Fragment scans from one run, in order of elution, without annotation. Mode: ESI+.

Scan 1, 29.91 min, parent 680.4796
strong (>30%): 663.259 622.594 661.333
medium (5-30%): 653.461 600.507 598.444 578.969 544.553 456.350 637.103 623.224 505.240 635.477 353.177 662.427 620.286 423.201 536.666

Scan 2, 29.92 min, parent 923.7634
strong (>30%): 642.453 641.471 640.352 319.302
medium (5-30%): 639.531 429.203 626.627 364.986 321.321 807.391 628.588 888.718 857.312 809.461
weak (<5%): 765.771 525.451 788.765 341.260

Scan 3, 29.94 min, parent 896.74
strong (>30%): 639.448 613.396 319.130
weak (<5%): 577.559 827.831 889.499 837.758 828.996 895.067 359.309 599.364 877.534

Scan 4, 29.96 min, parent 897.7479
strong (>30%): 641.449 615.506 319.239
medium (5-30%): 613.527 321.393 642.695 642.179 599.473 639.508 320.219 616.213 615.001
weak (<5%): 829.905 640.414 762.489 429.333 601.380 517.978

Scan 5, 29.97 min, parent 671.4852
strong (>30%): 375.237 319.213
medium (5-30%): 301.087 393.370 397.335 534.926 333.264 542.933 499.476 534.304 545.611 635.475 638.224 502.880
weak (<5%): 597.066 504.317 433.021 643.504

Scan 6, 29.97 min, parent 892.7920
strong (>30%): 892.800
medium (5-30%): 805.523 755.433 874.451 824.451 635.225 772.170 500.676 828.316 791.751 875.422 789.517 807.512 714.114 654.535 734.448 870.924 679.148

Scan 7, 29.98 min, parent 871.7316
strong (>30%): 615.455 321.260
medium (5-30%): 736.588 735.945 319.282
weak (<5%): 616.397 836.164 788.504 796.412 688.677 561.276 467.343 686.503 590.572 735.182 594.436 486.352 336.198

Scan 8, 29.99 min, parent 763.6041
strong (>30%): 393.258
medium (5-30%): 703.244 728.639
weak (<5%): 705.343 626.437 583.313 733.347 635.392 695.685 489.390 623.141 710.583 529.185 533.732 509.062 709.715 590.720 358.308

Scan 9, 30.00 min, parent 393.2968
strong (>30%): 281.170 282.076
medium (5-30%): 322.245 377.163 312.359 181.121 324.202
weak (<5%): 163.195 257.152 254.747 128.893 336.119 311.076 353.132 270.134 252.844 365.098 308.953

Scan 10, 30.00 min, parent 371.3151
strong (>30%): 258.952 146.943 128.897 240.817
medium (5-30%): 353.212
weak (<5%): 290.304 328.898 254.805 239.864 234.766 220.001 355.130 302.983 311.064

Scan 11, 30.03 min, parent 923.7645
strong (>30%): 641.496 639.507
medium (5-30%): 319.265 640.452 667.588 627.704 321.288
weak (<5%): 320.273 429.074 864.186 906.414 613.597 856.584 720.922

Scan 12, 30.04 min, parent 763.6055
strong (>30%): 393.370 394.276 704.424 746.872
medium (5-30%): 603.214 705.474 601.221 604.699 656.604 696.739 654.669 729.511 653.515 648.852 627.376 693.082 697.983 657.203

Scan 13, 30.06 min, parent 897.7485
strong (>30%): 642.649 616.578 319.237 614.596 641.433
medium (5-30%): 615.576 643.436 600.690 320.765 617.430 831.926 613.284 839.294 640.715 320.161 603.229 881.600
weak (<5%): 582.655

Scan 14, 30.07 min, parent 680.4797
strong (>30%): 621.301 664.434 610.639 581.341
medium (5-30%): 632.458 544.814 517.607 554.686 599.235 634.999 543.492 396.413 496.232 394.389 612.763 635.599 662.082 662.952

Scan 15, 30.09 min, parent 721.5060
strong (>30%): 661.379 678.275 584.490 585.071 703.260
medium (5-30%): 601.431 685.426 487.383 564.325 559.370 675.652 652.614 653.347 639.430 665.324 706.737 517.494 703.785

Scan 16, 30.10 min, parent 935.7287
strong (>30%): 875.493
medium (5-30%): 917.339 899.540 633.547 777.127 889.364 617.415
weak (<5%): 815.742 615.783 637.587 639.785 722.868

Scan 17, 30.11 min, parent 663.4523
strong (>30%): 608.210 607.306 552.269
medium (5-30%): 551.266 495.947
weak (<5%): 647.548 528.651 629.271 646.256 596.514 604.601

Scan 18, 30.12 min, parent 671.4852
strong (>30%): 319.193 375.255 376.218
medium (5-30%): 320.085 555.188 387.056 353.384 553.981 655.536 357.431 390.245 558.969
weak (<5%): 604.841 544.785 654.632 603.515 437.223 302.085

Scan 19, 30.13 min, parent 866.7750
strong (>30%): 806.574 746.443 808.551 798.112
medium (5-30%): 412.948 593.477 424.375 660.566 551.606 834.393 730.617 685.656 587.255 634.780 697.486 750.555 848.955 731.122

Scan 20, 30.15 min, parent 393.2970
strong (>30%): 281.236
weak (<5%): 343.229

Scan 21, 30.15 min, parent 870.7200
strong (>30%): 613.501 319.314
medium (5-30%): 810.538 812.396 587.394 734.504 648.671 818.739
weak (<5%): 602.483 798.393 744.204 600.294 801.845 762.433 462.734 614.638 757.321 671.405

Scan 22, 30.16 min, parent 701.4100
strong (>30%): 683.315 405.379 640.795 469.018 561.113 683.821 564.782 653.741 584.995 513.464 641.370 589.401
medium (5-30%): 444.319 581.484 576.984 619.147 540.323 618.089

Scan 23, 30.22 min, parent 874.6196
strong (>30%): 617.563 616.768 645.457 320.991 322.393 616.065 608.549 578.576 698.591
medium (5-30%): 738.595 754.641 534.175 814.368 805.778 753.691 407.359 830.525 610.784

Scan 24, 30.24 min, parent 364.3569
strong (>30%): 282.232 247.256
medium (5-30%): 265.215 224.174 308.241 238.241 266.132 196.082 294.337 210.063 280.346 182.137 168.150 149.116 128.106 320.088 252.194 177.084

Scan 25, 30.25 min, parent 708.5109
strong (>30%): 663.317
medium (5-30%): 607.486 648.221 606.911 649.139 640.282
weak (<5%): 436.775 640.922 665.257 650.707 502.660 690.027 609.338 359.291

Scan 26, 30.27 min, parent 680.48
strong (>30%): 663.364
medium (5-30%): 662.398 620.883 301.056 635.667 619.565 417.717
weak (<5%): 423.411 491.422 621.554 395.319 511.487 532.138 521.686 620.201 527.060 611.894 476.226

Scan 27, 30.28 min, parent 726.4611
strong (>30%): 453.415 469.780 683.251 430.987 679.717 666.320 685.565 530.543 658.530 355.144 663.995 399.340 709.417
medium (5-30%): 680.459 621.031 449.028 459.411 549.571

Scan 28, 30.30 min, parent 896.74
strong (>30%): 639.397 613.435
medium (5-30%): 319.232 691.847 836.372 857.251
weak (<5%): 624.674 599.484 622.484 562.578 851.612 760.664 577.445

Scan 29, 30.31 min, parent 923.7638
strong (>30%): 642.458 640.395 641.528 319.185
medium (5-30%): 320.294 865.408 639.562 333.211 627.393 757.134 655.296 668.477 809.087 429.926 857.415 620.387 628.567 888.766

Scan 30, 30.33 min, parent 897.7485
strong (>30%): 641.481 615.447 613.486
medium (5-30%): 319.070 321.308 614.445 642.472 599.561 616.352 761.423 718.192 852.024
weak (<5%): 722.359 724.452 838.701 640.363 617.509 837.784

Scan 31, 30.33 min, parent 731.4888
strong (>30%): 663.470 536.822 684.825 673.809 648.508 402.242 594.057 713.187 559.435 601.503 638.368 529.614 497.501 522.410 615.810 696.301 566.223 611.612

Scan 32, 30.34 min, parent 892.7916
strong (>30%): 832.463 725.782 807.476 772.678 875.084 851.002 513.281 552.572 664.654
medium (5-30%): 746.390 677.527 849.928 592.677 739.458 824.781 747.453 551.964 845.860

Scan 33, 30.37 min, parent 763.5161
strong (>30%): 703.428
medium (5-30%): 393.282 657.064 626.815 694.677 493.323 719.501 662.260 717.213 664.222 705.366 604.573 656.407 643.525 637.323 469.563 446.822 363.182

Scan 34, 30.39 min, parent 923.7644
strong (>30%): 641.420 639.564
medium (5-30%): 319.185 321.040 864.436 642.506 808.501
weak (<5%): 640.631 906.376 651.906 682.795 625.279 685.064 669.587 888.101 585.144 798.549

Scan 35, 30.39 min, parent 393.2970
strong (>30%): 282.130 281.272 376.117 260.204
medium (5-30%): 233.989 326.060 312.247 268.888 245.168 324.351 377.316 217.172 169.172 379.418 216.115 336.300 272.229 221.027

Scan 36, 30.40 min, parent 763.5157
strong (>30%): 704.510 746.570 627.787
medium (5-30%): 601.053 605.693 644.498 732.304 394.480 498.964 657.886 682.271 638.597 696.330 649.415 358.913 574.826 616.917 656.091

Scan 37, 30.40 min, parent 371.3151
strong (>30%): 258.980 146.929 128.911
medium (5-30%): 240.937 240.183 254.777 311.304 303.107 353.279 354.071
weak (<5%): 234.795 329.235 355.340 209.190 253.030 220.216 315.196 266.237

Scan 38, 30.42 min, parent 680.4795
strong (>30%): 664.334 620.514 621.409 663.402 407.489
medium (5-30%): 397.880 461.407 445.400 596.747 645.352 522.447 664.863 431.172 662.801 662.228 406.339 491.364 608.586

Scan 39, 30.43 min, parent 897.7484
strong (>30%): 642.409 616.445 614.454 641.499 615.414 319.176
medium (5-30%): 321.184 643.532 617.625 613.545 762.637 320.377 600.514 867.528 783.096 831.557 860.626 599.690

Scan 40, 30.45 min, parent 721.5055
strong (>30%): 661.432 703.179 499.376
medium (5-30%): 652.658 584.779 701.730 685.514 543.281 613.280 583.283 594.254 474.487 536.247 653.489 664.319 675.482 663.220 621.251

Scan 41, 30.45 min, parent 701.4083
strong (>30%): 430.750 566.598 634.823
medium (5-30%): 683.964 655.410 628.402 505.346 496.666 601.646 625.224 582.155 512.391 531.670 370.957 573.977 619.415 362.872 588.277

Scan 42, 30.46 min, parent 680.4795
strong (>30%): 664.902 600.432 546.953 644.448 555.320 614.457 407.370 613.701 646.491 615.132 527.486 647.437 638.226 665.592
medium (5-30%): 225.837 569.639 515.202 565.640

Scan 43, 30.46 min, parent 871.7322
strong (>30%): 615.384
medium (5-30%): 321.280 616.677 615.992 804.102
weak (<5%): 736.663 640.874 589.557 814.311 816.944 854.623 573.525 614.599 686.635 320.311 742.167 768.512 694.268

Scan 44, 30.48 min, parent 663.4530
strong (>30%): 608.284 607.317 552.177
medium (5-30%): 551.258
weak (<5%): 495.063 496.284

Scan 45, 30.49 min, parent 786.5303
strong (>30%): 663.280 607.251 670.292 560.530 718.017 561.766 701.431 718.739 601.134 613.402 650.434 641.952 668.476
medium (5-30%): 743.330 514.687 654.234 614.595 728.465

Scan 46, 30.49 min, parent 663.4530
strong (>30%): 609.282 608.254 552.144
medium (5-30%): 553.274 605.438 607.180 496.270 294.970 618.993
weak (<5%): 551.333 497.310 550.743 545.417 499.374 619.610 606.381 584.891 529.400

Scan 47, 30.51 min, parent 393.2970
strong (>30%): 281.059
medium (5-30%): 375.179
weak (<5%): 325.053 279.968 256.854 227.902 323.251 310.798

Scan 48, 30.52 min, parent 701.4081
strong (>30%): 683.554 545.499 405.346 643.374 618.368 319.063 575.012 564.971 632.790
medium (5-30%): 668.557 601.662 679.347 597.340 458.995 523.335 491.416 673.448 570.377

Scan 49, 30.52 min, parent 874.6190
strong (>30%): 815.506 807.379 529.613 857.546 617.540
medium (5-30%): 547.502 798.533 811.510 292.096 322.331 591.056 822.646 670.567 771.450 565.389 597.321 622.953 618.330

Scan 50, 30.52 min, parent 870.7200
strong (>30%): 613.362 319.188
medium (5-30%): 734.331 810.134 802.700 650.312 834.792 574.558 808.714 614.532
weak (<5%): 717.152 260.990 587.362 598.685 742.420 279.252 480.787 605.534

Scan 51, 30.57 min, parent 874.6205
strong (>30%): 617.534 388.717
medium (5-30%): 534.589 373.049 615.592 806.401 768.385 700.375 792.491 855.768 616.527 797.653 670.673 717.007 737.652 322.227 840.080 685.784

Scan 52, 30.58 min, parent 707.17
strong (>30%): 663.317 647.413
medium (5-30%): 707.166 664.235 607.537 689.760
weak (<5%): 670.309 533.197 626.222 587.453 683.988 679.254 376.085 622.455 503.001 624.559 629.273 284.321

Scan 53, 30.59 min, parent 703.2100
strong (>30%): 566.716 634.698 430.833
medium (5-30%): 430.109 667.741 684.910 498.765 370.994 446.155 645.369 355.925 575.083 525.389 684.353 653.544 685.480 630.340 661.491

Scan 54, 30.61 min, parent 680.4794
strong (>30%): 663.430
medium (5-30%): 662.838 560.321 476.968 621.525 543.828 633.404 598.411 662.265 548.559
weak (<5%): 620.437 379.362 469.559 618.407 419.318 652.463 512.099 661.473

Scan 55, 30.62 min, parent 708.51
strong (>30%): 663.272
medium (5-30%): 607.288
weak (<5%): 648.326 572.934

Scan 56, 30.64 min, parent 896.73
strong (>30%): 639.483 613.472 319.209
medium (5-30%): 811.509 537.257 693.030 852.961 760.401 780.343
weak (<5%): 836.476 640.382 691.964 614.974

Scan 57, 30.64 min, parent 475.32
strong (>30%): 457.316
medium (5-30%): 415.261 458.281 432.264 433.227 362.382 392.403 431.198 414.119 394.365 365.273 406.823 356.810
weak (<5%): 377.389 456.433

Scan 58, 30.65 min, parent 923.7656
strong (>30%): 642.640 640.537 639.540 641.458 319.266
medium (5-30%): 805.424 751.342 613.467 881.831 577.325 907.422 765.340 879.365 653.625
weak (<5%): 807.575 897.462 668.778 626.834

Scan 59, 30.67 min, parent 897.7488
strong (>30%): 641.406 615.370 613.465
medium (5-30%): 319.315 321.148 642.662 639.843
weak (<5%): 718.613 838.558 320.130 614.603 784.826 704.699 640.461 680.468

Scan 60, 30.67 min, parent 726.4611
strong (>30%): 590.781 708.072 431.199 690.091 679.755 518.504 589.650 551.504 658.625
medium (5-30%): 428.464 691.133 626.379 279.174 698.244 641.495 433.422 536.335 211.885

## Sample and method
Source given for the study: sea water
Acquired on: TSQ Vantage (Thermo Scientific)
Sample: setting: coastal bay, surface water; material: surface seawater; method: reverse phase LC, TSQ Vantage SRM, ESI
Title: MetaboLights MTBLS293 - GNPS Metabolites from surface seawater collected in Narragansett Bay
Keywords: sea water
